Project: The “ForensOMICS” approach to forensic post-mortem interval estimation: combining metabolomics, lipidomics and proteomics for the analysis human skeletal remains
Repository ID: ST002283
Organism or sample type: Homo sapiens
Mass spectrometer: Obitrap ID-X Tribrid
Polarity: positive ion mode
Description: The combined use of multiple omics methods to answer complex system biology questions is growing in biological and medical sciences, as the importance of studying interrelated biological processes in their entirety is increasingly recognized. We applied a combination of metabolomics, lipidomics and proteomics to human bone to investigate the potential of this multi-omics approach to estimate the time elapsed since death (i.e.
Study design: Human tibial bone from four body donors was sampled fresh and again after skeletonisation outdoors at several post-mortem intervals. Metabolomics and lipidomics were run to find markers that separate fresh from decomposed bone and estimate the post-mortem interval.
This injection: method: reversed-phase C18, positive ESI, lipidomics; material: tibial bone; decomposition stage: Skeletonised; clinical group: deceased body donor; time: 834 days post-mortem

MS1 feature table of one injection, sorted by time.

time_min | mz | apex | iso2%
6.51 | 506.393 | 3.4e5 | -
6.51 | 859.104 | 3.2e5 | -
6.51 | 968.166 | 3.0e5 | -
6.51 | 819.668 | 3.0e5 | -
6.51 | 932.138 | 2.9e5 | -
6.51 | 514.377 | 2.5e5 | -
6.51 | 383.332 | 2.3e5 | -
6.53 | 539.385 | 4.9e5 | -
6.53 | 1185.848 | 2.9e5 | -
6.54 | 904.693 | 1.1e6 | -
6.54 | 836.589 | 8.6e5 | -
6.54 | 849.722 | 7.9e5 | -
6.54 | 1081.801 | 7.0e5 | -
6.54 | 1008.741 | 6.7e5 | -
6.54 | 519.378 | 6.1e5 | -
6.54 | 620.489 | 5.9e5 | -
6.54 | 607.764 | 5.4e5 | -
6.54 | 965.717 | 4.0e5 | -
6.54 | 724.506 | 3.9e5 | -
6.54 | 1141.822 | 3.1e5 | -
6.54 | 950.725 | 2.8e5 | -
6.54 | 560.504 | 2.7e5 | -
6.54 | 906.699 | 2.2e5 | -
6.55 | 1199.773 | 6.3e5 | -
6.55 | 542.566 | 4.9e5 | -
6.55 | 651.122 | 3.8e5 | -
6.57 | 666.132 | 3.8e5 | -
6.60 | 554.393 | 3.7e5 | -
6.61 | 491.375 | 7.6e5 | -
6.61 | 598.504 | 5.2e5 | -
6.61 | 652.450 | 3.1e5 | -
6.61 | 541.415 | 3.0e5 | -
6.62 | 580.430 | 5.5e5 | -
6.62 | 660.986 | 5.0e5 | -
6.62 | 549.063 | 4.6e5 | -
6.62 | 622.440 | 4.0e5 | -
6.62 | 700.235 | 2.4e5 | -
6.62 | 784.630 | 8.6e5 | -
6.62 | 629.468 | 4.4e5 | -
6.62 | 662.547 | 4.0e5 | -
